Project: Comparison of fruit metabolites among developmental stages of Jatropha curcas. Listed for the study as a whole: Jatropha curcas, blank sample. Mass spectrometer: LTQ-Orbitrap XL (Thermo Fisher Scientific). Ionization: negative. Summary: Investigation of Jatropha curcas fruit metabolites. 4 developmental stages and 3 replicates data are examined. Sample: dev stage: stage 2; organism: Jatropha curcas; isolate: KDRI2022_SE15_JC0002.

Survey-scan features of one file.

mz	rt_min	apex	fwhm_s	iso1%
540.899	4.85	1.1e5	21	-
588.901	4.88	8.6e5	21	58
473.924	4.88	6.2e5	23	-
274.962	4.88	5.6e5	23	22
559.909	4.88	4.1e5	23	57
731.378	4.88	4.0e5	18	56
544.911	4.88	2.8e5	16	-
732.875	4.88	2.4e5	19	-
773.871	4.88	2.4e5	19	-
816.863	4.88	2.2e5	18	64
888.351	4.88	2.0e5	18	75
873.853	4.88	2.0e5	18	-
703.882	4.88	1.8e5	21	46
543.911	4.88	1.6e5	16	-
531.413	4.88	1.6e5	19	64
529.914	4.88	1.4e5	13	-
487.920	4.88	1.2e5	18	-
488.420	4.88	1.2e5	18	55
1036.158	4.88	1.1e5	14	67
703.383	4.88	1.1e5	16	72
904.846	4.88	1.1e5	19	-
921.845	4.88	1.0e5	14	-
390.934	4.91	4.5e5	24	12
501.419	4.91	4.2e5	19	-
674.887	4.91	3.3e5	19	47
617.397	4.91	2.3e5	19	-
700.884	4.91	2.1e5	21	-
132.981	4.91	1.7e5	28	-
503.416	4.91	1.6e5	16	-
715.882	4.91	1.5e5	19	135
476.918	4.91	1.5e5	26	-
1103.813	4.91	1.3e5	11	-
1002.331	4.91	1.1e5	13	96
603.900	4.91	1.1e5	21	-
644.394	4.91	1.1e5	16	-
844.859	4.93	5.7e5	18	53
728.879	4.93	4.8e5	21	59
843.859	4.93	4.0e5	16	-
959.838	4.93	3.9e5	16	83
672.390	4.93	3.3e5	18	-
